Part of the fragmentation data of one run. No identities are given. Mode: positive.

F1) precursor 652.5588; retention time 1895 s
(227.0945,24), (311.1628,33), (342.3438,22), (345.0300,26), (351.0551,22), (368.2105,46), (369.1375,38), (538.3110,29), (556.8041,25), (589.5558,21), (592.2411,25), (597.3679,25), (634.5616,100), (635.3715,37)

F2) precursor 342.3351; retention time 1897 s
(120.9924,36), (130.8862,31), (196.9906,40), (250.2459,42), (259.0125,15), (286.2335,61), (287.0377,63), (324.1815,100), (325.1918,17), (326.9667,68)

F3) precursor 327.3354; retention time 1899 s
(137.0824,4), (174.9591,7), (250.9400,100), (267.0869,10), (271.2782,6), (281.2921,15), (282.2281,6), (285.3107,6), (309.1721,23)

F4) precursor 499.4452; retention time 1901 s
(289.0680,100), (414.2245,11), (454.4388,6), (481.2676,12), (482.3873,9)

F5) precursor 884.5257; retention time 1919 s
(155.0083,5), (180.7825,5), (184.0730,86), (188.9764,4), (341.3034,24), (421.1935,5), (465.2328,6), (513.2336,13), (525.6584,4), (600.2250,7), (717.4398,7), (797.5040,100), (841.4634,7)

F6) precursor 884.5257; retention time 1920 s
(483.2057,5), (509.2231,6), (663.4207,5), (681.5503,9), (699.5840,26), (796.7180,8), (797.4958,100), (798.7080,6), (841.5044,4), (848.5629,8), (866.5765,76), (867.6217,4)

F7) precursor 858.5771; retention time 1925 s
(120.9658,8), (184.0728,100), (207.9974,41), (651.5324,7), (673.5135,14)

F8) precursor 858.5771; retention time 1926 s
(183.9898,14), (208.0043,13), (506.3734,7), (651.5921,18), (673.5326,100), (691.4855,6), (702.5212,12), (718.3224,20), (760.6156,15), (771.4871,64), (815.5443,7), (822.5670,23), (840.5713,80), (841.5815,7)

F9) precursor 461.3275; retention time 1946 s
(208.0264,9), (322.2910,34), (360.2378,9), (378.2458,23), (443.3380,73), (444.3003,100), (445.2686,5), (461.3227,20)

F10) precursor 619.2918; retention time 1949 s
(361.1500,11), (417.1485,12), (473.3037,5), (507.2127,11), (563.2296,62), (589.2637,100)

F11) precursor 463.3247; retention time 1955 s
(208.0388,4), (210.0295,5), (322.2937,29), (323.3041,10), (362.2408,7), (379.2733,8), (380.2791,19), (444.3354,25), (445.3232,100), (446.2888,82)

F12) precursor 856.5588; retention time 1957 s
(184.0316,6), (341.4026,6), (572.3802,7), (671.7910,4), (715.6364,9), (769.4720,100), (770.5406,14), (797.5199,8), (813.4310,11), (820.6257,10), (838.6078,55)

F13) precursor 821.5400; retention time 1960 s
(184.0728,100), (185.0767,11), (384.1505,20), (385.1542,10), (602.3213,4), (603.3211,10), (680.4904,6)

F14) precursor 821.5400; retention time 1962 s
(184.0336,19), (184.9774,15), (384.2116,21), (385.1602,14), (553.9612,7), (602.4651,16), (603.3184,100), (680.5422,19), (698.4923,16), (777.2596,6), (778.5094,62), (785.4116,14), (794.4462,7), (803.5891,59)

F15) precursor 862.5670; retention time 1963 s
(499.2445,8), (592.2688,38), (593.3334,68), (649.3068,16), (655.6049,9), (677.6077,26), (721.5552,42), (739.4937,14), (764.6860,12), (775.6396,97), (802.5889,8), (803.5421,21), (819.4775,100), (844.5217,27)

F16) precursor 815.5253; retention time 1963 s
(184.0729,100), (310.3100,5), (341.3041,22), (342.2391,5), (633.4438,14)

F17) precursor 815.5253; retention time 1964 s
(425.1769,7), (505.3182,8), (631.6990,10), (636.4883,7), (657.6639,10), (675.4608,73), (718.5935,19), (729.4342,19), (756.8107,6), (757.5184,30), (758.3624,6), (772.8788,8), (773.6022,8), (798.5092,100)

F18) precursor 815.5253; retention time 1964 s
(106.8489,5), (130.9847,6), (147.0815,6), (184.0728,100), (185.0773,6), (207.9973,7), (275.2549,6), (465.2326,28), (487.2018,7), (505.2201,11), (509.2045,9), (602.2084,6), (674.5136,11), (717.4760,14)

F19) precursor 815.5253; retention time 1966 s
(465.1623,19), (497.4437,10), (591.2562,14), (644.5876,10), (673.7007,10), (674.6301,67), (675.4731,20), (692.6036,18), (717.5139,24), (728.4279,55), (756.7211,9), (772.6589,36), (779.5388,17), (797.6096,100)

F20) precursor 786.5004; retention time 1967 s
(222.0791,27), (239.1785,29), (457.5242,19), (504.3789,16), (568.6339,21), (601.5800,32), (645.4922,100), (662.5676,17), (678.1191,19), (726.5468,26), (727.7540,16), (743.5922,29), (750.5250,25), (768.4486,78)

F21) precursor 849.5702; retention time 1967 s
(133.8215,5), (184.0725,29), (219.1732,100), (264.1764,6), (285.9698,5), (350.1681,20), (389.6776,5), (399.9572,6), (413.3379,5), (451.7499,5), (523.6768,6), (539.8948,6), (562.3722,6), (708.5214,8)

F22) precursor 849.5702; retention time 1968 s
(350.2298,58), (567.0353,8), (568.4314,81), (569.1161,7), (664.5325,13), (708.5311,21), (726.5042,8), (762.6421,18), (786.4880,100), (787.2565,7), (805.4655,6), (806.5909,12), (813.6396,6), (831.5082,35)

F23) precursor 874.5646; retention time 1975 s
(184.0540,18), (524.5684,15), (678.5347,15), (688.5896,17), (689.5428,86), (760.5000,22), (787.6431,34), (789.3939,35), (814.3956,18), (829.9375,12), (831.4100,16), (838.6260,19), (856.5930,100), (874.5608,43)

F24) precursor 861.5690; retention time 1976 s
(213.0645,5), (255.2422,7), (283.1953,5), (486.2441,9), (498.1519,17), (592.2219,100), (648.2837,19), (676.4672,10), (774.6044,10), (802.5028,11), (818.3756,13), (843.5458,21), (844.4734,10)

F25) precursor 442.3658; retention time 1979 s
(154.9395,100), (208.2646,82), (213.9606,88), (277.2855,92), (437.0284,97)

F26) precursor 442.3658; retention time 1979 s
(128.9927,7), (257.1872,8), (309.1174,8), (312.9608,38), (357.0127,18), (369.1631,20), (382.1918,8), (385.1074,8), (397.3704,42), (398.4759,14), (406.3135,7), (407.2821,8), (424.2360,100), (425.2949,38)

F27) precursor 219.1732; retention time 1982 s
(85.0518,5), (104.9598,6), (145.1603,11), (149.0364,4), (161.1720,11), (163.0588,100), (173.1719,8), (177.1531,23), (191.2140,7), (201.0960,9), (203.0596,8)

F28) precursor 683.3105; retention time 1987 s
(638.3322,5), (666.2002,100), (667.0035,5)

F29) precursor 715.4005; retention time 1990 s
(547.2151,16), (603.2774,85), (659.3404,23), (715.4027,100)

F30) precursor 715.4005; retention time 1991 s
(603.2880,9), (659.3857,74), (715.4098,100)

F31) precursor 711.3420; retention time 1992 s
(264.2936,44), (399.1740,41), (498.4187,34), (567.7340,49), (570.3975,38), (591.6530,52), (613.5293,66), (625.8785,58), (626.6323,45), (653.2434,90), (655.3411,53), (666.3650,84), (678.4655,45), (693.1591,100)

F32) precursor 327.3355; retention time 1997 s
(98.9841,100), (109.1007,6), (128.9528,5), (153.0695,24), (164.9199,13), (171.0802,6), (174.9922,11), (215.0244,5), (215.0703,7), (229.0998,11), (233.0356,37), (234.0376,8), (251.0466,13), (310.3113,5)

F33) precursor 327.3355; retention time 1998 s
(174.9995,10), (239.2837,7), (250.9699,100), (253.2874,5), (267.1500,9), (268.1951,4), (269.2340,9), (271.1331,5), (281.2694,22), (285.2627,9), (309.3511,20), (310.3052,6)

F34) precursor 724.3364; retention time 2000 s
(359.2412,9), (360.2201,10), (364.1736,8), (583.5665,26), (603.6653,27), (604.7111,16), (625.5498,100), (626.6166,75), (639.0985,13), (665.0239,13), (705.6896,16), (706.4523,60), (707.4716,9), (714.9509,7)

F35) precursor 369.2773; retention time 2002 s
(85.1112,18), (189.1876,21), (203.1827,15), (215.1190,15), (233.2878,24), (257.2638,18), (281.0095,18), (287.2966,35), (295.2893,19), (309.2069,25), (313.2446,43), (327.1044,100), (351.2673,65), (352.2658,13)

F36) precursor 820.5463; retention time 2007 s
(183.9883,100), (679.6771,14), (697.6984,6), (761.5370,10), (777.4290,15), (802.6143,12)

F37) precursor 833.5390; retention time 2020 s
(509.5607,12), (549.3723,23), (648.5359,18), (650.5679,14), (681.6331,12), (692.7850,22), (735.4940,18), (746.6329,51), (770.4648,37), (774.7119,16), (775.7118,14), (788.5586,23), (790.5360,32), (815.5530,100)

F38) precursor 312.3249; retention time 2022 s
(170.0755,14), (183.1057,16), (227.0779,26), (242.2007,12), (250.1725,10), (253.1294,9), (254.1689,16), (255.2235,9), (258.2409,16), (266.3024,13), (277.3233,34), (284.2035,19), (294.2129,100), (295.2304,68)

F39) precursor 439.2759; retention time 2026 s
(219.1740,15), (221.1102,100), (439.2766,16)

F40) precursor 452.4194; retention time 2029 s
(126.0157,12), (128.9532,31), (131.9980,10), (147.8975,10), (174.1484,100), (178.0327,9), (183.9031,9), (189.1914,11), (355.2762,12)

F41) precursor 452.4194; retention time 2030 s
(174.1204,13), (317.1986,11), (364.2449,13), (367.1559,10), (380.4423,10), (389.3241,20), (394.4787,14), (406.4528,23), (407.4092,100), (410.2724,15), (411.2053,9), (415.9844,8), (434.4607,56), (435.4311,73)

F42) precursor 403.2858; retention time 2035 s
(170.0198,10), (205.9863,24), (264.2704,4), (320.1494,48), (384.3202,6), (386.2578,100)

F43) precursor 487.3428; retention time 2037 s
(206.0218,5), (208.0541,7), (348.3527,36), (386.2401,9), (404.2660,23), (469.3720,68), (470.3371,100), (471.3191,8)

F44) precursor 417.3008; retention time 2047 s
(169.9975,9), (205.9348,24), (212.2046,4), (278.1895,4), (334.1850,50), (400.2437,100)

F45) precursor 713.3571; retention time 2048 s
(431.2979,10), (524.6323,9), (545.4536,12), (572.6094,9), (614.6603,19), (615.7354,53), (628.4260,26), (650.2944,100), (653.3458,22), (668.1539,24), (669.3241,16), (694.7244,24), (695.7295,19), (696.4045,33)

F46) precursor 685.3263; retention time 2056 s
(340.9537,10), (342.0473,13), (355.0038,12), (356.1092,10), (429.0810,40), (430.1052,100), (445.9452,6), (490.2103,6), (587.5161,10), (600.3742,7), (640.5988,7), (666.4657,9), (667.3942,19), (668.3214,25)

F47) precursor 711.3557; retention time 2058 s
(309.2296,37), (311.3034,32), (421.3764,38), (442.2294,33), (537.4074,39), (612.6980,86), (613.6722,100), (634.8052,39), (653.2795,46), (655.3254,89), (665.9142,52), (675.3121,50), (692.4618,53), (693.3569,80)

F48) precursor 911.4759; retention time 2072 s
(124.9371,2), (176.9919,3), (373.2105,3), (509.2029,39), (527.2129,26), (583.2390,3), (911.4778,100)

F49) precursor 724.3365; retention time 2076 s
(439.2790,12), (476.9096,10), (583.5419,20), (603.5200,17), (604.5722,15), (625.5476,100), (626.6274,38), (639.1871,10), (663.6969,17), (679.6499,10), (683.5182,17), (688.6017,10), (705.6713,41), (706.6974,34)

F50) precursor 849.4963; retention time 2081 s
(293.2242,12), (311.1004,7), (385.2091,59), (465.2073,12), (621.4610,7), (664.5376,25), (707.7174,9), (725.2096,8), (757.4901,10), (762.5219,8), (775.5112,9), (789.2775,6), (805.3174,8), (831.5563,100)

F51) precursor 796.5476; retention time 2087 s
(183.9726,100), (655.5848,6), (737.4594,26), (778.5247,12), (796.5593,20)

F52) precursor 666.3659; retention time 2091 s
(223.0514,4), (271.2051,7), (279.1139,10), (335.1761,10), (433.1529,6), (453.1214,9), (509.1846,41), (565.2466,13), (621.3094,100)

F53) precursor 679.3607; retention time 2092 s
(314.2753,40), (367.4423,39), (397.9263,62), (437.9517,64), (442.3675,28), (555.5079,16), (621.7824,53), (623.2203,56), (635.2061,16), (644.6915,68), (660.6227,96), (661.5963,100), (662.3172,87), (664.3813,89)

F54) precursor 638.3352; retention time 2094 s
(581.2675,20), (582.2452,100), (621.3840,7)

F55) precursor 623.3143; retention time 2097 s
(147.1165,4), (148.1198,3), (239.0462,1), (244.9968,4), (245.9999,1), (296.1122,1), (322.0313,1), (377.0901,2), (378.0941,3), (379.0960,2), (433.1526,7), (434.1566,19), (435.1587,19), (623.3152,100)

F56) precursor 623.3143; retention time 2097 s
(242.1808,5), (271.1824,5), (272.1670,7), (273.2759,5), (336.1404,11), (337.1628,8), (433.1942,12), (434.1787,35), (435.1663,31), (455.1302,5), (510.1960,18), (511.2004,35), (566.3806,29), (567.2743,100)

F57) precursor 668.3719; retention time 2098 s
(280.1173,4), (336.1794,5), (454.1247,4), (455.1271,4), (510.1877,17), (511.1904,26), (567.2529,10), (622.3130,12), (623.3152,100)

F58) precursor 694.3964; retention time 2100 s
(219.1944,29), (301.3627,20), (317.2028,54), (339.8133,20), (565.4025,17), (609.5721,62), (619.7185,35), (621.4373,60), (635.2118,20), (637.0509,100), (638.5839,77), (658.4849,39), (666.2039,24), (676.5723,28)

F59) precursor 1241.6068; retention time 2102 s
(455.4035,6), (565.4081,5), (621.3873,100), (682.4933,18), (787.1216,16), (902.2380,23), (1088.5756,13), (1212.5211,25), (1219.4963,20), (1223.9272,17), (1225.2434,22)

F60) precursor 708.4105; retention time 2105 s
(208.0804,41), (262.1970,58), (365.3423,67), (440.2673,84), (468.2300,56), (519.5349,39), (528.2036,29), (623.0688,100), (631.6323,35), (633.8019,50), (647.8693,39), (654.6409,65), (662.3710,51), (690.0780,47)

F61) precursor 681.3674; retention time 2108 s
(145.1344,14), (181.0413,9), (305.2389,18), (341.2524,100), (355.2954,6), (370.2457,6), (592.9534,5), (597.4517,24), (607.5381,15), (621.4859,28), (622.4622,24), (646.5541,7), (663.6500,45)

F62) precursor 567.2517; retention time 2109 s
(242.2053,5), (271.2217,14), (272.1848,9), (280.2243,5), (335.2527,16), (336.2229,12), (337.1559,19), (377.1223,11), (378.1425,8), (379.1539,9), (454.0851,7), (503.3587,6), (510.2168,38), (511.2019,100)

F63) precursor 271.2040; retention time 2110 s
(71.0457,4), (159.0509,48), (215.0341,100), (243.1203,11)

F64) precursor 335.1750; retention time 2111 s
(213.1819,8), (215.0793,15), (223.0039,27), (243.1375,49), (253.2180,6), (271.1525,42), (277.0999,10), (279.0778,100)

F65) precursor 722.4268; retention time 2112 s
(272.2711,48), (300.1995,14), (311.2600,17), (408.2770,51), (506.3947,39), (537.4003,17), (573.2148,15), (575.3158,31), (579.1874,62), (623.7325,32), (624.5005,100), (660.3151,81), (663.4760,55)

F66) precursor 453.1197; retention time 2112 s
(159.0803,6), (175.0154,5), (223.0516,100), (241.0621,29), (279.1143,11), (297.1247,6), (397.0595,47), (453.1218,57)

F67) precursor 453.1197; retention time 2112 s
(222.9748,25), (279.0452,7), (397.0204,100), (453.1140,11)

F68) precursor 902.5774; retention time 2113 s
(509.0987,8), (617.8064,6), (786.2095,7), (815.5789,100), (816.4810,12), (830.7947,6), (884.9225,15)

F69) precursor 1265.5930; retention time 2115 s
(643.3313,35), (644.2680,100), (645.3532,39)

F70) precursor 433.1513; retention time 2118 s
(215.0317,8), (223.0938,11), (244.9773,17), (279.0366,33), (320.9659,34), (377.0921,100)

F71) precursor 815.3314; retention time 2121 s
(200.0804,29), (207.9583,24), (416.3630,22), (431.2380,22), (465.3606,100), (505.1850,9), (634.5457,26), (670.6136,32), (672.8998,6), (674.7100,27), (729.3748,22), (753.2660,19), (779.3793,36), (797.5587,34)

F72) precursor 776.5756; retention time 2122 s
(264.3255,5), (463.1443,10), (598.2981,12), (633.7400,19), (643.3538,22), (740.9812,15), (758.7384,100)

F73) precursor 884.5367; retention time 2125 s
(305.0810,10), (508.2977,13), (623.4264,18), (624.5507,26), (701.5599,12), (704.3292,9), (714.5664,13), (797.5463,86), (799.3977,10), (824.5920,25), (825.5574,19), (864.6885,18), (866.7725,100), (867.6124,48)

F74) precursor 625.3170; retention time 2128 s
(147.1165,13), (148.1197,13), (149.1227,5), (244.9973,5), (247.0011,11), (248.0035,4), (379.0953,6), (380.0984,7), (381.1009,4), (434.1558,6), (435.1587,23), (436.1607,43), (437.1634,29), (625.3196,100)

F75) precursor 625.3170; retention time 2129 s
(198.1718,23), (242.2151,20), (273.0586,20), (279.0921,27), (378.1039,20), (419.4471,73), (436.2106,73), (437.1482,35), (511.2241,40), (512.2427,49), (568.3652,100), (569.3732,53), (570.2685,22), (571.0709,25)

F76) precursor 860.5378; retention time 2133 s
(120.9658,6), (167.9783,5), (184.0727,100), (185.0768,15), (207.9973,24), (508.2731,5), (576.2289,10), (675.5214,9), (677.4739,10), (719.4821,5)

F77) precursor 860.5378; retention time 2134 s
(184.0283,22), (465.3120,18), (508.2441,21), (526.3297,23), (576.2225,50), (653.5435,13), (675.6024,51), (762.6688,18), (773.6770,67), (801.5862,97), (804.4830,31), (817.5155,34), (824.7769,33), (842.6293,100)

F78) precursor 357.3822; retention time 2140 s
(137.0629,13), (201.0721,23), (261.2643,13), (267.9643,25), (272.3270,18), (274.8105,22), (294.1466,13), (298.0045,23), (310.1620,14), (311.1953,20), (313.2048,21), (315.2354,25), (339.2439,100), (340.1990,32)

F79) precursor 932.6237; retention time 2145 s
(601.4589,20), (621.4640,80), (627.6285,22), (655.4697,20), (791.5416,35), (809.7419,26), (847.5646,100), (872.3599,28), (873.7235,25), (876.3903,22), (896.5403,57), (912.1735,43), (914.5945,55), (915.5916,21)

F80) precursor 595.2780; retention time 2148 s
(239.1204,32), (322.0249,23), (523.4669,5), (539.0956,20), (549.6004,6), (576.6398,8), (578.1177,100)

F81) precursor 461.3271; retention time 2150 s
(205.9568,4), (207.9593,8), (322.2525,35), (360.1964,9), (378.2188,23), (443.2834,73), (444.2658,100), (445.2560,8)

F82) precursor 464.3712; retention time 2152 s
(171.1376,13), (181.0588,13), (208.0696,17), (209.0729,14), (210.0849,11), (211.0885,8), (322.3102,12), (323.3130,50), (363.2445,14), (380.2519,25), (381.2552,100), (409.3316,5), (446.3180,71), (447.3024,88)

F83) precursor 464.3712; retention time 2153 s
(322.3567,6), (323.3051,15), (363.2533,7), (381.2797,16), (419.2629,100), (446.3049,62), (447.3095,57), (448.2842,5)

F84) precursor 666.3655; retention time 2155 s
(223.0511,4), (271.2050,7), (279.1137,9), (335.1758,10), (433.1523,6), (453.1211,8), (509.1840,38), (565.2458,12), (621.3089,100)

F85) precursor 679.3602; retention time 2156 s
(394.2014,14), (410.0394,27), (550.3851,18), (594.0507,26), (597.5442,20), (598.6218,22), (611.2002,14), (615.4636,20), (621.5820,16), (623.3850,14), (624.5155,16), (634.7189,31), (661.5955,100), (662.3971,54)

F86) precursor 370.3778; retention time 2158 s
(157.0811,8), (223.0664,8), (227.0977,10), (282.1152,15), (284.7244,10), (307.2384,17), (310.3695,8), (312.0857,13), (314.1306,14), (325.2616,41), (328.1338,30), (334.2794,16), (352.2549,100), (353.2187,27)

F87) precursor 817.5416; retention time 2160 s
(219.0764,6), (477.3955,7), (480.5497,9), (576.3690,55), (621.3113,6), (631.6807,21), (632.3283,100), (640.4946,6), (676.4238,11), (688.4731,21), (719.5026,7), (730.4041,8), (774.2773,8), (799.5961,39)

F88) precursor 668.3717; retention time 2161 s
(279.1138,4), (280.1172,5), (336.1788,5), (434.1560,4), (454.1248,5), (455.1276,5), (510.1870,17), (511.1898,29), (567.2523,8), (622.3110,12), (623.3143,100)

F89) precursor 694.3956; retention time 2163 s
(354.2419,56), (415.2644,24), (476.4105,44), (589.4131,24), (608.9545,97), (609.9047,27), (637.4950,23), (638.3701,100), (650.1577,22), (675.6717,35), (676.3173,63), (677.1398,53), (678.2000,24), (685.0287,23)

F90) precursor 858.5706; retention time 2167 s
(110.0210,5), (120.9657,21), (184.0728,36), (207.9974,100), (651.5338,17), (673.5138,35), (771.4845,6)

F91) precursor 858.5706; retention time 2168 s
(207.9094,12), (574.3561,5), (651.6422,20), (662.4424,5), (673.5338,100), (691.7042,5), (760.5642,13), (771.5382,71), (799.8853,8), (840.5524,8)

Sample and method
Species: Mus musculus
Acquired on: LTQ Orbitrap Velos
Sample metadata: material: brain cortex; method: LC-MS/MS lipidomics, positive mode, C18 150 mm; treatment: mock (PBS); time: 6 days; extract: MPLEx chloroform/methanol, lipid phase; strain: C57BL/6J
Study: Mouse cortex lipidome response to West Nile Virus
